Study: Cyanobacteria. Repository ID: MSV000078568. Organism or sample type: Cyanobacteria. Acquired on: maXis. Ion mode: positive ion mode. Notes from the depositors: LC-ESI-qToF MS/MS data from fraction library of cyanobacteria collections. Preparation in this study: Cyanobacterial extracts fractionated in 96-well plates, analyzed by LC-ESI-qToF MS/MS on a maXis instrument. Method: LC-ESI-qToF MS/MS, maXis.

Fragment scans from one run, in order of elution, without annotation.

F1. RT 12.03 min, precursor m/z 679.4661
| m/z | rel. int. |
|---|---|
| 455.4531 | 100 |
| 375.4431 | 25 |
| 677.7723 | 22 |
| 675.8590 | 15 |
| 613.6580 | 15 |
| 131.1591 | 14 |
| 456.4558 | 14 |
| 457.4539 | 14 |
| 677.8522 | 14 |
| 597.6232 | 14 |
| 184.9848 | 14 |
| 422.4330 | 13 |
| 547.6747 | 13 |
| 400.4605 | 12 |

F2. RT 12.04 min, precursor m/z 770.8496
| m/z | rel. int. |
|---|---|
| 227.0721 | 100 |
| 431.1353 | 57 |
| 159.0481 | 50 |
| 363.1158 | 41 |
| 704.9871 | 37 |
| 768.9799 | 32 |
| 671.9220 | 29 |
| 499.1579 | 28 |
| 635.2043 | 28 |
| 567.1744 | 26 |
| 227.1187 | 22 |
| 259.2211 | 21 |
| 749.8909 | 21 |
| 321.0261 | 20 |

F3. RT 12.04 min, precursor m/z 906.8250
| m/z | rel. int. |
|---|---|
| 631.5767 | 100 |
| 539.5176 | 92 |
| 227.0691 | 60 |
| 632.5857 | 55 |
| 581.5170 | 42 |
| 494.8182 | 33 |
| 555.5231 | 33 |
| 613.5598 | 32 |
| 537.5084 | 29 |
| 363.1134 | 29 |
| 904.0427 | 28 |
| 599.5341 | 27 |
| 905.0483 | 25 |
| 538.5059 | 24 |

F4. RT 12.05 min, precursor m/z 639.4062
| m/z | rel. int. |
|---|---|
| 569.6119 | 100 |
| 637.7311 | 91 |
| 637.8381 | 89 |
| 139.1555 | 79 |
| 607.9459 | 73 |
| 227.0697 | 72 |
| 439.1854 | 68 |
| 389.3757 | 65 |
| 432.1476 | 63 |
| 594.7194 | 63 |
| 173.1695 | 59 |
| 618.2259 | 59 |
| 636.7255 | 59 |
| 464.3495 | 58 |

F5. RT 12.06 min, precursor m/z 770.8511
| m/z | rel. int. |
|---|---|
| 227.0713 | 100 |
| 499.1640 | 100 |
| 431.1384 | 70 |
| 567.1835 | 69 |
| 768.9315 | 42 |
| 727.8862 | 38 |
| 363.1160 | 36 |
| 277.2159 | 34 |
| 159.0458 | 33 |
| 635.2068 | 33 |
| 767.9639 | 32 |
| 669.6667 | 31 |
| 249.2514 | 30 |
| 494.8278 | 30 |

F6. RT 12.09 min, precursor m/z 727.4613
| m/z | rel. int. |
|---|---|
| 685.7881 | 100 |
| 725.9468 | 38 |
| 349.3781 | 36 |
| 119.1454 | 27 |
| 548.6771 | 25 |
| 725.9117 | 24 |
| 656.8311 | 24 |
| 681.8346 | 19 |
| 657.7206 | 18 |
| 159.0508 | 17 |
| 145.1758 | 17 |
| 431.1310 | 17 |
| 724.8878 | 17 |
| 335.3847 | 16 |

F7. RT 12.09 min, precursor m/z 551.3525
| m/z | rel. int. |
|---|---|
| 481.5101 | 100 |
| 549.5897 | 80 |
| 549.6193 | 56 |
| 516.7358 | 49 |
| 227.0927 | 47 |
| 287.2973 | 46 |
| 298.3350 | 45 |
| 481.0306 | 43 |
| 548.7610 | 43 |
| 466.5052 | 42 |
| 252.2709 | 41 |
| 509.7120 | 39 |
| 246.2191 | 38 |
| 312.0933 | 38 |

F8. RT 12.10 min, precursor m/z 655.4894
| m/z | rel. int. |
|---|---|
| 343.4081 | 100 |
| 653.7538 | 79 |
| 653.8211 | 66 |
| 653.7365 | 63 |
| 652.8361 | 59 |
| 399.4543 | 46 |
| 227.0715 | 45 |
| 301.2394 | 42 |
| 159.0492 | 41 |
| 595.7721 | 41 |
| 225.2305 | 37 |
| 531.7958 | 37 |
| 431.1259 | 36 |
| 342.3894 | 35 |

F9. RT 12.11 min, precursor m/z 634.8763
| m/z | rel. int. |
|---|---|
| 431.1404 | 100 |
| 227.0699 | 60 |
| 363.1148 | 60 |
| 499.1573 | 52 |
| 569.6110 | 31 |
| 411.4045 | 29 |
| 357.3932 | 23 |
| 364.1241 | 19 |
| 159.0484 | 18 |
| 598.7295 | 17 |
| 631.7988 | 17 |
| 380.4642 | 15 |
| 631.8418 | 15 |
| 412.4069 | 14 |

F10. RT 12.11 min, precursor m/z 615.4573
| m/z | rel. int. |
|---|---|
| 613.6662 | 100 |
| 613.7928 | 33 |
| 611.7393 | 20 |
| 613.8418 | 19 |
| 351.2293 | 17 |
| 357.2603 | 16 |
| 557.0340 | 14 |
| 123.1591 | 14 |
| 119.1459 | 13 |
| 584.7039 | 13 |
| 613.4437 | 13 |
| 222.1985 | 13 |
| 527.8147 | 13 |
| 576.6178 | 13 |

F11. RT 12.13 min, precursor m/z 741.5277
| m/z | rel. int. |
|---|---|
| 655.8307 | 100 |
| 656.8372 | 34 |
| 431.1371 | 12 |
| 569.7565 | 11 |
| 739.8947 | 11 |
| 737.8904 | 10 |
| 657.8387 | 10 |
| 470.1701 | 9 |
| 227.0716 | 7 |
| 738.8941 | 7 |
| 739.8354 | 7 |
| 698.8474 | 7 |
| 182.1374 | 6 |
| 355.3656 | 6 |

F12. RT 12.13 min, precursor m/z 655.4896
| m/z | rel. int. |
|---|---|
| 448.1323 | 100 |
| 244.0681 | 99 |
| 653.8407 | 99 |
| 227.0710 | 96 |
| 263.2092 | 93 |
| 653.7176 | 93 |
| 343.3993 | 88 |
| 505.4851 | 65 |
| 638.8264 | 63 |
| 489.1870 | 61 |
| 651.7796 | 59 |
| 545.6480 | 57 |
| 606.7228 | 56 |
| 319.2743 | 54 |
